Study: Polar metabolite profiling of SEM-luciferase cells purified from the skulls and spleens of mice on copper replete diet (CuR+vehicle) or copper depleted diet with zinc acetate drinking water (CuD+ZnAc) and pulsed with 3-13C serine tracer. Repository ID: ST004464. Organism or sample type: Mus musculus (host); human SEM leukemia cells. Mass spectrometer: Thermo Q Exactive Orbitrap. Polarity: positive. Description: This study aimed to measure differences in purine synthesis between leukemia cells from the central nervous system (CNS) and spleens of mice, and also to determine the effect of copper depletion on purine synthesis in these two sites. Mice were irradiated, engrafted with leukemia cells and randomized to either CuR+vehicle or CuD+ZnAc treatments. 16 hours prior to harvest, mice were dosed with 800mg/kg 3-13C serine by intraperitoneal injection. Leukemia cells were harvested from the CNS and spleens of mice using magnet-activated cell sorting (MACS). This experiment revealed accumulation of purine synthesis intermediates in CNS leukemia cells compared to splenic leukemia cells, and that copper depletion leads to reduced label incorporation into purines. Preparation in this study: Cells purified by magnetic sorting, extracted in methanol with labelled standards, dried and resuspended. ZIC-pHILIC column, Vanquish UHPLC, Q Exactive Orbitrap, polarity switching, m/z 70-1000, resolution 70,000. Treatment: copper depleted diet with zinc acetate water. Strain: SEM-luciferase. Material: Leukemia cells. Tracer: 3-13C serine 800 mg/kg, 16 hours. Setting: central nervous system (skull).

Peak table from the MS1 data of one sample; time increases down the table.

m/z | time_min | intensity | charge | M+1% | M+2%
815.605 | 2.40 | 3.4e5 | - | - | -
541.083 | 2.40 | 3.1e5 | - | - | -
447.970 | 2.40 | 3.0e5 | - | - | -
650.434 | 2.40 | 2.9e5 | - | - | -
725.497 | 2.40 | 2.5e5 | - | - | -
84.509 | 2.40 | 2.4e5 | - | - | -
619.130 | 2.40 | 2.3e5 | - | - | -
743.509 | 2.40 | 2.1e5 | - | - | -
720.556 | 2.40 | 1.9e5 | - | - | -
470.940 | 2.40 | 1.9e5 | - | - | -
870.967 | 2.42 | 5.7e5 | - | - | -
227.172 | 2.42 | 3.3e5 | - | - | -
246.237 | 2.42 | 3.0e5 | - | - | -
474.983 | 2.42 | 2.9e5 | - | - | -
892.950 | 2.42 | 2.9e5 | - | - | -
528.377 | 2.42 | 2.2e5 | - | - | -
191.142 | 2.42 | 2.2e5 | - | - | -
862.596 | 2.42 | 1.8e5 | - | - | -
177.112 | 2.44 | 7.4e5 | - | - | -
103.086 | 2.44 | 7.3e5 | - | - | -
113.070 | 2.44 | 7.2e5 | - | - | -
128.118 | 2.44 | 5.2e5 | - | - | -
774.510 | 2.44 | 1.9e5 | - | - | -
144.138 | 2.44 | 1.9e5 | - | - | -
209.137 | 2.44 | 1.9e5 | - | - | -
190.097 | 2.46 | 3.9e5 | - | - | -
152.070 | 2.46 | 2.9e5 | - | - | -
230.243 | 2.46 | 2.6e5 | - | - | -
382.276 | 2.46 | 2.3e5 | - | - | -
372.328 | 2.46 | 1.9e5 | - | - | -
128.106 | 2.46 | 1.9e5 | - | - | -
372.220 | 2.46 | 1.8e5 | - | - | -
186.112 | 2.46 | 1.7e5 | - | - | -
563.231 | 2.46 | 1.7e5 | - | - | -
260.178 | 2.48 | 5.3e5 | - | - | -
776.525 | 2.48 | 1.6e5 | - | - | -
188.127 | 2.50 | 3.8e5 | - | - | -
233.181 | 2.50 | 3.1e5 | - | - | -
274.157 | 2.50 | 1.4e5 | - | - | -
475.045 | 2.52 | 5.3e5 | - | - | -
142.122 | 2.52 | 3.9e5 | - | - | -
514.898 | 2.52 | 3.4e5 | - | - | -
269.956 | 2.52 | 3.1e5 | - | - | -
227.161 | 2.52 | 1.7e5 | - | - | -
104.070 | 2.54 | 2.6e5 | - | - | -
413.371 | 2.54 | 2.5e5 | - | - | -
234.072 | 2.54 | 2.2e5 | - | - | -
125.070 | 2.56 | 7.2e5 | - | - | -
130.086 | 2.56 | 5.1e5 | - | - | -
253.122 | 2.56 | 2.8e5 | - | - | -
206.137 | 2.56 | 2.3e5 | - | - | -
371.144 | 2.56 | 1.8e5 | - | - | -
173.078 | 2.57 | 4.3e5 | - | - | -
193.001 | 2.57 | 2.4e5 | - | - | -
288.244 | 2.57 | 1.7e5 | - | - | -
270.948 | 2.57 | 1.6e5 | - | - | -
280.153 | 2.57 | 1.6e5 | - | - | -
174.112 | 2.57 | 1.4e5 | - | - | -
170.117 | 2.59 | 7.3e5 | - | - | -
196.154 | 2.59 | 6.9e5 | - | - | -
284.925 | 2.59 | 6.8e5 | - | - | -
182.164 | 2.59 | 4.3e5 | - | - | -
89.059 | 2.59 | 3.6e5 | - | - | -
648.225 | 2.59 | 2.8e5 | - | - | -
181.158 | 2.59 | 2.8e5 | - | - | -
395.377 | 2.59 | 2.6e5 | - | - | -
675.643 | 2.59 | 2.5e5 | - | - | -
173.132 | 2.59 | 2.4e5 | - | - | -
477.281 | 2.59 | 2.4e5 | - | - | -
438.196 | 2.59 | 2.4e5 | - | - | -
124.112 | 2.59 | 2.3e5 | - | - | -
210.183 | 2.59 | 2.3e5 | - | - | -
355.324 | 2.59 | 2.3e5 | - | - | -
621.406 | 2.59 | 2.2e5 | - | - | -
186.148 | 2.59 | 2.2e5 | - | - | -
303.235 | 2.59 | 2.1e5 | - | - | -
372.292 | 2.59 | 2.1e5 | - | - | -
648.346 | 2.59 | 2.1e5 | - | - | -
298.175 | 2.59 | 2.0e5 | - | - | -
103.131 | 2.59 | 2.0e5 | - | - | -
310.299 | 2.59 | 1.9e5 | - | - | -
814.655 | 2.59 | 1.9e5 | - | - | -
90.091 | 2.61 | 2.7e5 | - | - | -
159.148 | 2.63 | 2.2e5 | - | - | -
355.965 | 2.63 | 2.2e5 | - | - | -
436.316 | 2.63 | 2.2e5 | - | - | -
433.258 | 2.63 | 2.1e5 | - | - | -
389.238 | 2.63 | 1.8e5 | - | - | -
348.048 | 2.63 | 1.8e5 | - | - | -
100.075 | 2.65 | 3.8e5 | - | - | -
831.410 | 2.65 | 2.4e5 | - | - | -
460.045 | 2.65 | 2.3e5 | - | - | -
256.148 | 2.65 | 2.0e5 | - | - | -
521.303 | 2.65 | 1.5e5 | - | - | -
459.389 | 2.65 | 1.5e5 | - | - | -
504.857 | 2.67 | 5.3e5 | - | - | -
472.246 | 2.67 | 2.5e5 | - | - | -
298.085 | 2.67 | 2.4e5 | - | - | -
208.152 | 2.69 | 5.5e5 | - | - | -
221.107 | 2.69 | 3.1e5 | - | - | -
